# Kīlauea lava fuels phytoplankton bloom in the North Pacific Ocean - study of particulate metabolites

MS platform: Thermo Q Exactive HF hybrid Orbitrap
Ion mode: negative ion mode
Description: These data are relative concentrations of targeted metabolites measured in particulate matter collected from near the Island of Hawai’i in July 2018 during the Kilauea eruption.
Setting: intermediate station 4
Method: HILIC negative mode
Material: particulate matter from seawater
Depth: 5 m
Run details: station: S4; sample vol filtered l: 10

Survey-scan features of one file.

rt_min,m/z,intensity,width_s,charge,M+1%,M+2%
17.49,192.911,8.9e4,13,-,-,-
17.49,196.903,5.6e4,9,-,-,-
17.50,152.034,8.1e4,44,-,-,-
17.52,61.009,1.0e5,12,-,-,-
17.54,284.268,5.6e4,8,-,-,-
17.55,190.918,5.5e4,8,-,-,-
17.57,60.957,1.6e5,9,-,-,-
17.58,61.017,2.3e5,20,-,-,-
17.58,60.967,1.2e5,6,-,-,-
17.60,89.023,6.9e4,30,-,-,-
17.61,61.003,1.4e5,9,-,-,-
17.63,61.115,3.2e5,10,-,-,-
17.63,228.070,9.2e4,10,-,-,-
17.64,98.966,8.8e4,14,-,-,-
17.68,112.936,3.2e5,11,-,-,-
17.68,129.091,8.0e4,49,-,-,-
17.68,134.960,7.7e4,26,-,-,-
17.69,107.035,3.5e5,6,-,-,-
17.69,87.008,6.4e4,10,-,-,-
17.69,121.051,6.2e4,6,-,-,-
17.71,212.834,9.6e4,23,-,-,-
17.72,60.979,1.0e5,18,-,-,-
17.74,152.034,6.0e4,8,-,-,-
17.74,190.918,6.0e4,6,-,-,-
17.74,117.018,5.8e4,11,-,-,-
17.75,156.000,1.3e5,9,-,-,-
17.75,264.943,9.1e4,32,-,-,-
17.75,256.236,6.5e4,19,-,-,-
17.78,60.974,1.2e5,9,-,-,-
17.80,132.056,2.3e5,3,-,-,-
17.80,121.051,2.1e5,3,-,-,-
17.80,120.056,2.0e5,5,-,-,-
17.85,152.917,6.7e4,14,-,-,-
17.86,64.000,9.1e4,11,-,-,-
17.88,60.947,1.6e5,7,-,-,-
17.88,131.082,1.0e5,19,-,-,-
17.88,283.630,7.8e4,132,-,-,-
17.89,173.104,2.7e5,18,-,-,-
17.89,560.877,7.6e4,14,-,-,-
17.91,165.019,6.6e4,11,-,-,-
17.91,152.034,5.9e4,10,-,-,-
17.92,61.027,1.9e5,48,-,-,-
17.95,105.045,1.2e5,15,-,-,-
17.95,122.035,9.9e4,6,-,-,-
17.95,95.024,8.8e4,8,-,-,-
17.95,163.062,8.5e4,6,-,-,-
17.97,135.982,6.0e4,5,-,-,-
18.00,199.170,5.7e4,9,-,-,-
18.02,118.926,6.3e4,9,-,-,-
18.03,174.940,1.0e5,12,-,-,-
18.03,129.055,9.4e4,6,-,-,-
18.05,60.974,1.1e5,35,-,-,-
18.06,61.017,1.8e5,22,-,-,-
18.08,133.984,3.5e5,136,-,-,-
18.09,132.056,3.6e5,6,-,-,-
18.09,68.013,3.5e5,6,-,-,-
18.09,91.029,3.0e5,4,-,-,-
18.09,145.051,3.0e5,17,-,-,-
18.09,61.002,2.9e5,4,-,-,-
18.09,148.051,2.8e5,5,-,-,-
18.09,92.024,2.7e5,6,-,-,-
18.09,214.080,2.3e5,50,-,-,-
18.09,163.062,2.2e5,8,-,-,-
18.09,134.035,2.1e5,5,-,-,-
18.09,118.040,1.5e5,12,-,-,-
18.09,81.045,1.5e5,17,-,-,-
18.09,131.035,1.4e5,10,-,-,-
18.09,120.056,1.4e5,12,-,-,-
18.09,98.024,1.1e5,44,-,-,-
18.09,171.067,7.5e4,10,-,-,-
18.11,60.967,1.2e5,11,-,-,-
18.12,60.979,9.2e4,22,-,-,-
18.14,143.915,7.8e4,16,-,-,-
18.15,96.976,7.1e4,6,-,-,-
18.17,115.039,1.3e5,83,-,-,-
18.17,87.008,8.1e4,15,-,-,-
18.18,61.998,1.2e5,6,-,-,-
18.18,85.028,6.6e4,7,-,-,-
18.18,94.956,6.5e4,16,-,-,-
18.22,60.947,2.0e5,17,-,-,-
18.23,363.372,6.6e4,10,-,-,-
18.23,171.138,6.5e4,6,-,-,-
18.25,214.081,2.1e5,5,-,-,-
18.26,61.009,1.3e5,61,-,-,-
18.26,64.000,9.1e4,11,-,-,-
18.26,129.055,5.6e4,7,-,-,-
18.28,156.000,8.9e4,7,-,-,-
18.31,212.834,1.1e5,36,-,-,-
18.34,61.027,1.8e5,15,-,-,-
18.34,89.023,9.2e4,21,-,-,-
18.34,263.912,7.9e4,8,-,-,-
18.35,228.070,7.6e4,6,-,-,-
18.37,264.943,9.8e4,14,-,-,-
18.39,61.017,1.7e5,7,-,-,-
18.39,60.967,1.3e5,7,-,-,-
18.40,109.040,3.2e5,4,-,-,-
18.40,165.019,5.7e4,8,-,-,-
18.42,60.957,1.8e5,14,-,-,-
18.42,256.236,6.3e4,18,-,-,-
18.43,61.036,1.5e5,10,-,-,-
